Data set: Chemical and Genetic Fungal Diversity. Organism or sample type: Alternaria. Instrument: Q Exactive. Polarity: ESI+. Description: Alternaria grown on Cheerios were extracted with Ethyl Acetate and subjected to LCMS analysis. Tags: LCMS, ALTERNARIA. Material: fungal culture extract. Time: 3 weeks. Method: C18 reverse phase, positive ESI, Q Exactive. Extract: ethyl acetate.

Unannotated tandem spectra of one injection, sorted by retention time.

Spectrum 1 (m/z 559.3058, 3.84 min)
# Mass  Rel. Int. %
151.0729  11
163.0728  29
165.0885  19
177.0885  68
195.0992  39
207.0991  100
208.1026  5
209.1146  4
223.1304  4
225.1097  4
227.1254  10
239.1253  28
253.1411  5
269.1358  30
283.1516  41
287.1459  6
301.1620  21
315.1780  7
433.2180  4
451.1191  6
469.1284  6
515.1343  10

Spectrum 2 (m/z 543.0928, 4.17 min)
# Mass  Rel. Int. %
177.0885  11
178.0924  4
207.0990  10
208.1023  5
251.0340  5
279.0290  14
283.1514  4
284.1543  5
310.0108  4
325.0343  100
326.0376  9
497.0872  4
515.0978  2
525.0873  2
543.0929  19

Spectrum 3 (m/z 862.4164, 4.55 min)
# Mass  Rel. Int. %
231.0791  3
312.1366  4
336.0041  12
337.1319  3
338.0799  4
345.0166  5
352.0961  3
374.0562  3
392.0665  87
393.0693  10
410.1306  5
441.2158  10
448.1291  100
449.1322  16
451.2007  12
536.2670  3
537.2739  49
538.2772  9
554.2766  4
621.3176  4
665.3092  49
666.3123  14

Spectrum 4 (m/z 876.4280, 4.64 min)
# Mass  Rel. Int. %
296.0691  2
297.0524  4
298.0971  4
315.0638  3
324.0739  3
326.0920  4
354.1111  2
356.1264  10
411.1324  15
424.1527  20
425.1494  2
439.2316  2
453.1924  10
495.1902  12
523.2208  7
564.2103  2
565.2572  3
593.2505  8
594.2567  6
622.2505  3
679.3226  100
680.3254  26

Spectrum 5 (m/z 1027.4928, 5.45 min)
# Mass  Rel. Int. %
336.0039  10
345.0165  4
374.0561  3
392.0665  80
393.0694  7
434.1134  2
448.1291  100
449.1320  11
830.3871  6
831.3927  3
1027.4923  4

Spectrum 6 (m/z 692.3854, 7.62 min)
# Mass  Rel. Int. %
100.1122  1
184.0734  1
210.1488  1
232.1314  1
264.1209  1
282.2792  5
313.2737  1
336.1784  2
337.1812  1
350.1938  2
351.1970  2
352.1519  3
366.1670  1
463.2780  1
464.2812  2
479.2511  1
491.2735  1
492.2769  2
564.3334  2
565.2782  1
579.3031  2
692.3851  100

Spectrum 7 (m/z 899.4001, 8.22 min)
# Mass  Rel. Int. %
163.0269  9
236.0895  13
364.0718  10
392.0655  8
412.1571  38
421.1424  11
438.1440  24
440.1892  13
442.2039  9
448.1286  13
465.1319  83
466.1346  11
483.2076  9
484.2148  9
609.2615  100
610.2644  23
637.2932  28
638.2958  8
680.3110  88
681.3134  21
702.2933  10
703.2998  9

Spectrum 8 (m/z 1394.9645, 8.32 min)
# Mass  Rel. Int. %
100.1120  32
166.0859  3
200.1645  16
210.1488  100
211.1522  5
214.1800  3
224.1644  22
228.1593  45
229.1626  2
242.1749  10
328.2115  13
342.2270  6
455.3112  5
469.3265  2
555.3633  7
569.3790  7
682.4619  34
683.4655  7
696.4778  36
697.4808  7

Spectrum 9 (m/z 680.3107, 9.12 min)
# Mass  Rel. Int. %
147.1169  7
270.0421  9
288.0531  10
336.0765  10
364.0714  13
391.0552  9
412.1569  40
421.1417  15
438.1446  23
440.1892  12
442.2041  11
447.1192  12
448.1281  10
465.1320  100
466.1347  13
483.2077  10
485.2227  9
609.2615  98
610.2645  21
637.2932  28
638.2963  7
680.3110  48

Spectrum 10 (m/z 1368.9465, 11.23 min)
# Mass  Rel. Int. %
327.0774  2
383.1403  10
439.2030  34
440.2069  4
495.2658  100
496.2692  13
551.3289  75
552.3320  11
607.3909  56
608.3944  9
663.4530  67
664.4564  11
